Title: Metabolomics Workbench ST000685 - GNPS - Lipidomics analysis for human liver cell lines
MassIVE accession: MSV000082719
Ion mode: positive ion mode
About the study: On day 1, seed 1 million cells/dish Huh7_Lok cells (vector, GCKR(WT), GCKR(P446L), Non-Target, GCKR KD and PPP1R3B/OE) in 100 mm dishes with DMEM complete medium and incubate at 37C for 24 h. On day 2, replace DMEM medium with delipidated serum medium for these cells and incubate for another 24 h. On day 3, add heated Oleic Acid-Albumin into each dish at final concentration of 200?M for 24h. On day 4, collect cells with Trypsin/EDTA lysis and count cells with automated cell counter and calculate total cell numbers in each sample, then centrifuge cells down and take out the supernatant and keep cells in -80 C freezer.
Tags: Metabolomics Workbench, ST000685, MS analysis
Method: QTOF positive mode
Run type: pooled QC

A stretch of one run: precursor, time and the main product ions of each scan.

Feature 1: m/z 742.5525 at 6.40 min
313.2738 44
314.2774 59
315.2802 29
575.5056 20
599.5046 90
600.5068 138
601.5115 999

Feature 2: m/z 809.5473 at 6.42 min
86.0975 21
124.9998 49
184.0732 999
185.0759 352
523.3585 18
806.9821 99

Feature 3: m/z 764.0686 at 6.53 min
120.9662 14
164.0075 69
184.0733 16
327.2881 14
340.2824 17
579.5333 999
581.5123 17
601.5169 99
623.5019 594
721.4745 196

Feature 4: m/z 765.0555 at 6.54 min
164.0078 101
214.0816 25
327.2904 20
340.2897 30
576.5010 30
579.5326 242
580.5363 999
602.5232 120
623.4969 87
624.5026 626
625.5145 175
706.4998 21
722.4770 196
765.0637 45

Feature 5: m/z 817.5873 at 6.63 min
184.0732 75
388.2923 15
628.5388 13
630.5502 16
631.5689 119
632.5704 958
675.5325 69
676.5381 999
734.5710 205
757.5560 62
759.5742 10
814.9262 10

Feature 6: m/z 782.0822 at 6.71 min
146.9814 126
184.0730 185
577.5198 232
599.5007 684
723.4948 999
760.5862 37

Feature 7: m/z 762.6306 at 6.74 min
86.0979 31
125.0004 71
184.0734 999
185.0759 562
186.0778 346
497.3439 16
498.3465 15
579.5262 13
760.1373 105

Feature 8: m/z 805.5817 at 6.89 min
184.0725 53
185.0758 24
445.2677 19
504.3449 244
505.3489 37
577.5183 38
603.5345 58
620.5704 16
664.4460 66
664.9456 20
666.2828 23
718.5352 16
765.4740 27
805.5748 999

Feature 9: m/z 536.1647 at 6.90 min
147.0646 112
149.0443 54
221.0838 53
223.0633 29
265.0205 42
281.0508 885
299.0618 196
326.9657 139
341.0186 124
359.0293 30
415.0384 280
503.1089 390
519.1403 275
536.1657 999

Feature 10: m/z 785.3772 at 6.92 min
184.0732 999
185.0760 131
783.0576 23

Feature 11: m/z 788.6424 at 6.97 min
86.0970 19
124.9994 48
184.0727 999
185.0755 534
186.0771 249
523.3590 15
786.0649 91

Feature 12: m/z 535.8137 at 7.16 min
82.0664 13
252.2678 104
253.2711 100
264.2683 944
265.2719 999
270.2794 22
271.2827 22
282.2788 144
283.2823 162
505.5174 81
517.5172 242
533.8140 21

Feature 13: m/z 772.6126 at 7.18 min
184.0715 91
629.5496 90
630.5541 127
631.5569 999

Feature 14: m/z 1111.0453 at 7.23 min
184.0734 131
557.7084 11
558.5453 25
559.5184 999
574.5399 26
782.5663 18
800.6191 13
1111.0546 465

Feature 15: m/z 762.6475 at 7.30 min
86.0975 33
124.9999 69
184.0728 999
184.9577 26
185.0729 15
492.3453 23
510.3560 37
524.3711 12
579.5339 18
760.1505 105

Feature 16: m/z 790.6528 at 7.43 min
125.0000 30
184.0735 999
185.0763 416
186.0779 173
788.0793 64

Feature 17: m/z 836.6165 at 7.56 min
146.9817 12
631.5667 25
653.5500 103
653.6044 7
777.5430 140
777.5970 14
833.9167 7
836.6177 999

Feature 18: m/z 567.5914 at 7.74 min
281.2951 161
282.2813 448
282.2991 227
283.2838 851
284.2866 437
299.3063 153
300.3102 317
301.3128 148
310.3134 369
310.3301 290
311.3157 999
312.3180 536
328.3417 318
329.3452 230

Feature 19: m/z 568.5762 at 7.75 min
282.2894 71
283.2828 119
284.2863 107
285.2881 31
300.3085 30
310.3104 26
310.3293 35
311.3152 105
312.3165 101
313.3194 41
328.3410 35
329.3431 34
550.5609 33
568.5774 999

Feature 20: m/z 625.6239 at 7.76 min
59.0638 55
284.2881 51
325.2750 165
326.2791 145
328.2921 50
337.2770 87
339.2894 307
340.2941 225
552.3283 58
566.5651 58
590.5256 591
607.6224 437
608.3987 102
625.6296 999

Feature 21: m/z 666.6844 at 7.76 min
102.1287 329
281.2966 60
282.2824 118
299.3065 95
309.2781 53
309.3300 99
310.3109 153
327.3344 39
554.3465 38
565.5668 999
610.4123 44
648.6237 49
664.4148 66
666.6876 825

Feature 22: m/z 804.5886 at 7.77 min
184.0729 354
185.0767 67
186.0775 39
322.3474 16
385.2751 351
413.2628 16
420.3250 187
508.2795 12
621.4852 28
657.5872 15
663.5742 87
745.4774 30
802.0366 28
804.5973 999

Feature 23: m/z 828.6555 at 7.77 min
184.0731 228
198.0890 50
199.0930 9
309.2793 176
631.5791 5
768.5536 12
769.4970 15
819.6910 6
825.9799 7
826.0170 7
828.6541 999

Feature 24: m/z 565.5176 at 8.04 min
81.0705 7
95.0853 11
97.1008 6
123.1150 6
239.2376 9
281.2939 67
282.2782 175
299.3051 65
309.3246 60
310.3098 179
327.3364 70
505.4946 9
547.5596 9
565.5204 999

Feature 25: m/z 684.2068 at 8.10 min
147.0654 12
207.0317 22
221.0845 50
266.9994 21
281.0504 32
295.1058 12
341.0179 163
355.0699 135
359.0294 36
398.3729 17
400.9863 22
429.0896 290
475.0027 11
684.2042 999

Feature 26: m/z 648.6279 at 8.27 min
264.2694 45
282.2790 87
300.2859 42
313.2735 78
314.2781 66
317.2841 44
318.2887 40
392.3239 62
556.5183 79
574.5331 36
612.6071 49
630.5556 417
630.6194 828
648.6298 999

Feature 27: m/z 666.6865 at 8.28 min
311.2947 246
313.2745 36
314.2771 42
339.2883 55
340.2910 72
341.2950 65
366.3074 51
367.2849 112
395.3155 195
575.5042 91
593.5941 53
631.5565 999
648.6335 84
649.5679 198

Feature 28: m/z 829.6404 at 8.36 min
184.0731 999
185.0765 58
687.6403 40
688.6310 777
695.5625 31
762.6381 86
769.4855 102
769.5272 37
778.6140 42
821.7122 158
822.7065 46

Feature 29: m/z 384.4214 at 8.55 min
57.0771 26
254.2853 33
255.2906 33
272.2922 135
288.9346 23
301.1396 24
302.1408 179
338.3813 125
340.3988 25
367.2770 63
384.4214 999

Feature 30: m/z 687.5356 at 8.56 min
669.5798 6
687.5349 999

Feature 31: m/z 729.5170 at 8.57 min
80.9493 22
184.0728 9
447.3594 152
504.3433 11
647.5583 13
669.4568 17
669.5427 26
671.5604 294
671.6196 60
693.6528 54
694.4606 13
711.6215 13
711.6743 13
729.5211 999

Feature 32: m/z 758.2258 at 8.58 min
147.0649 16
184.0728 37
207.0317 11
221.0844 34
281.0517 160
299.0621 38
326.9657 13
341.0193 75
355.0708 60
359.0313 17
415.0390 56
429.0901 95
503.1090 150
758.2260 999

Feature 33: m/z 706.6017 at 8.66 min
184.0743 103
263.2341 19
381.2980 23
407.3168 103
409.3327 285
435.3481 42
601.5191 187
647.5446 49
688.7127 22
688.7354 18
689.5764 47
697.5725 110
697.6159 27
706.6061 999

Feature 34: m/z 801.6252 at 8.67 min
184.0730 56
219.1730 6
522.6002 76
523.6033 160
545.3692 11
716.6458 7
741.4377 11
741.5101 16
741.5804 7
741.6100 7
801.6215 999

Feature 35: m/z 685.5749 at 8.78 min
412.3461 5
581.5366 10
683.4359 7
685.5752 999

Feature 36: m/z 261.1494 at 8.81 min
98.9759 999
99.9782 505
116.9856 111
117.9865 49
140.0038 189
141.0088 270
158.9986 43
159.0336 326
159.9936 86
160.0367 197
177.0045 61
178.0450 46
200.0618 64
242.9860 142

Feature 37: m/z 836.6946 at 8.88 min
519.4376 370
537.4435 228
547.4722 999
549.4894 589
563.4722 206
575.5040 371
591.5005 256
651.5349 390
653.5472 219
653.6086 289
672.6276 199
777.5456 242
777.5975 468
801.6949 583

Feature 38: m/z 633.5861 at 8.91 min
252.2688 92
253.2720 72
264.2689 999
265.2724 799
282.2794 165
283.2827 113
368.3911 26
369.3923 31
603.6287 86
615.6291 333
631.6019 23

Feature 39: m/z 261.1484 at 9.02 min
98.9752 999
99.9821 300
121.1004 63
140.0028 390
140.9812 102
141.0021 238
158.9946 217
159.0329 181
159.9088 72
160.0043 109
160.0361 217
177.0019 114
222.8769 256
227.1659 259

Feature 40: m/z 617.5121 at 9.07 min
107.0895 5
131.0866 6
445.3642 30
501.5066 8
515.9598 12
617.5129 999

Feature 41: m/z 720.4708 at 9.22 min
184.0728 123
397.3687 24
433.2689 28
451.4136 65
575.4997 23
579.5347 245
603.5556 24
604.5406 14
605.5453 63
680.6213 999
685.6088 67
703.6917 12
703.7311 21
720.4694 129

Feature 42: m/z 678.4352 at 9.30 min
264.2686 221
280.3035 36
282.2782 34
292.3005 172
310.3102 33
361.3568 93
362.3604 54
630.6724 45
641.6318 64
642.6537 165
643.6404 990
660.6685 999
661.4581 33
664.6502 188

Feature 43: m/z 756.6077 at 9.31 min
184.0732 33
236.2350 10
264.2671 12
337.2408 112
355.2518 56
483.3580 12
502.5032 11
551.4992 10
573.4755 17
644.5298 35
696.5855 255
697.4754 33
738.7061 13
756.6105 999

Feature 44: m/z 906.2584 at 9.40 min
221.0839 31
281.0515 36
295.1036 14
299.0620 9
341.0183 44
355.0699 124
359.0287 8
415.0373 14
429.0893 197
503.1068 17
603.5374 13
871.7734 13
889.2350 12
906.2612 999

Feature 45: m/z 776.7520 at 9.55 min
477.3922 105
491.4120 57
505.4246 215
507.4422 452
517.4286 63
519.4359 67
521.4570 142
522.5253 419
533.4607 121
540.5364 152
545.4598 88
573.4808 58
758.7383 272
776.7491 999

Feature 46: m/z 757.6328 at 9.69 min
184.0725 7
185.0753 6
481.4215 6
501.3901 5
503.4068 5
521.4622 9
543.4441 5
616.5465 7
698.4811 9
755.6361 11
757.6327 999

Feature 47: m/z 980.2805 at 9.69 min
221.0821 30
281.0504 68
299.0641 29
341.0191 29
355.0704 76
415.0295 52
429.0878 138
503.1084 89
601.5175 31
603.5569 38
617.5161 21
629.5474 34
922.7203 59
980.2818 999

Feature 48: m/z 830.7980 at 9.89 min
507.4401 290
521.4564 188
531.4404 346
533.4565 213
535.4723 82
545.4561 216
547.4710 81
559.4727 442
561.4881 999
573.4868 187
575.5038 536
587.5031 97
813.6969 139
823.6797 317

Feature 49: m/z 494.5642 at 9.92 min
67.0608 30
71.0905 22
83.0866 18
102.1268 19
109.1019 25
121.1002 37
123.1165 19
149.1403 23
163.1471 23
183.1720 17
212.2057 22
265.2518 21
286.2446 25
494.5641 999

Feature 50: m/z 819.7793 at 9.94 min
519.4415 314
520.4454 524
521.4572 295
522.4608 527
547.4730 504
548.4764 999
549.4878 101
550.4917 185
574.4917 221
575.5040 320
576.5077 757
602.5231 176
604.5392 192
802.7015 135

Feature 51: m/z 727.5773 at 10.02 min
137.1343 191
175.1478 162
197.0787 764
217.1939 240
454.3990 347
544.5054 999
709.5590 326
725.2842 110

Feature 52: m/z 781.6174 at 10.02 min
197.0805 110
507.4374 73
508.4455 147
509.4528 69
510.4607 84
522.4612 114
523.4689 80
524.4792 83
535.4695 91
536.4736 134
537.4920 84
538.4913 117
763.7756 126
781.6127 999

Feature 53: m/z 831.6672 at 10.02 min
508.4350 112
543.4428 58
547.4709 62
560.4938 81
561.4772 55
561.4919 174
562.4934 424
573.4841 113
574.4938 116
602.5201 57
773.6695 95
796.6820 52
813.6760 44
831.6751 999

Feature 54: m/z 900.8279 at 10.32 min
575.5042 438
576.5087 986
577.5119 999
599.5050 163
600.5088 471
601.5155 802
602.5234 397
603.5306 524
604.5394 210
605.5427 213
627.5344 129
628.5396 270
629.5441 376
883.7706 586

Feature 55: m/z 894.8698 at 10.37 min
247.2405 6
264.2687 138
390.3752 7
611.4948 6
612.6093 191
891.9785 7
892.7516 23
894.8664 999

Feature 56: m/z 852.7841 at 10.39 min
550.4924 59
551.4963 143
552.4991 184
553.4999 114
577.5115 78
578.5167 130
579.5226 163
580.5299 145
581.5324 86
605.5452 32
606.5432 45
607.5495 37
835.7582 21
852.7856 999

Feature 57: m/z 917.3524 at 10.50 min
603.5352 18
605.5387 17
611.8787 47
612.8862 656
613.8915 371
614.8964 32
616.5386 23
617.5416 36
618.5445 21
629.5450 14
635.5015 16
912.8091 17
914.8406 12
917.3485 999

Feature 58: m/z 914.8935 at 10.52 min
339.2900 40
563.5034 39
589.5199 262
591.5342 31
601.5193 68
603.5357 591
615.5355 999
617.5500 99
627.5349 34
629.5507 214
632.6349 53
643.5665 38
879.7808 37
897.7919 198

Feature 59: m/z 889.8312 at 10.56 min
564.5033 125
565.5201 135
566.5231 236
578.5208 134
589.5208 512
590.5238 999
591.5349 153
592.5379 281
602.5218 228
603.5359 310
604.5385 602
615.5377 116
616.5395 207
872.7802 161

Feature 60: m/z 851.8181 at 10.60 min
239.2359 14
549.4878 47
550.4899 97
551.5024 334
552.5064 571
577.5181 478
578.5223 999
579.5338 45
580.5384 74
605.5504 19
606.5521 44
834.7662 23

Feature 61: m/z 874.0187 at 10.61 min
573.4899 146
574.4921 238
575.5028 850
576.5057 114
577.5209 161
591.5353 835
601.5228 159
602.5201 83
603.5358 999
604.5387 307
855.7341 76
855.7774 97
856.7445 93
857.7721 94

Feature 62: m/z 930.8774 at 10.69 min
578.5234 222
579.5267 199
603.5343 319
604.5391 716
605.5424 716
629.5511 379
630.5546 930
631.5576 999
632.5713 95
633.5738 109
656.5702 140
657.5742 192
895.8049 104
913.8157 530

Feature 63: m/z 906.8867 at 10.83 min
577.5200 63
578.5248 149
579.5284 163
581.5418 25
603.5370 199
604.5407 559
605.5469 870
606.5558 902
607.5588 999
631.5690 47
632.5722 127
633.5754 162
889.8191 85
903.9168 28

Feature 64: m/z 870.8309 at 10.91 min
254.2574 9
547.4710 7
579.5369 56
580.5400 198
580.6848 9
580.7366 7
581.5429 428
582.5460 430
583.5486 277
601.5185 18
868.0339 8
868.7690 6
870.8325 999

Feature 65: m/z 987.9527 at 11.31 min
575.5040 86
576.5084 118
603.5358 276
604.5401 433
632.5711 38
660.6023 47
662.6177 61
687.6311 437
688.6349 999
690.6501 42
714.6500 51
715.6621 61
716.6655 191
970.8926 110

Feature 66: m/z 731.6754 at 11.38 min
161.1365 8
184.0744 40
287.2668 18
363.3201 9
367.3354 52
369.3499 23
443.3910 11
455.3904 7
535.5314 10
577.4906 13
629.5403 16
647.5426 36
690.6191 8
731.6698 999

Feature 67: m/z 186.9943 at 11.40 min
67.9352 28
85.9484 106
88.0217 86
104.9934 999
127.9569 443
145.0955 262
145.9687 55
169.9668 707
186.9936 325

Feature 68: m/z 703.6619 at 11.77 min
109.1018 5
184.0728 109
247.2430 7
251.2399 8
265.2552 5
365.3719 7
467.4429 5
523.9106 11
643.5394 10
643.7990 6
686.5069 15
701.2886 7
703.6616 999

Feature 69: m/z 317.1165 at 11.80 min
98.9767 16
128.9526 18
174.0143 24
196.9457 16
196.9724 13
197.0487 14
231.9746 14
256.8921 13
256.9652 167
258.9889 13
274.9739 36
298.8936 12
299.1591 26
317.1142 999

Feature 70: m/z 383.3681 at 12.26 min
95.0863 22
135.1161 19
147.1158 20
149.1324 22
163.1485 20
175.1472 23
189.1635 27
271.2410 19
287.2736 27
301.1409 999
301.2116 35
301.2892 100
313.2883 58
383.3670 691
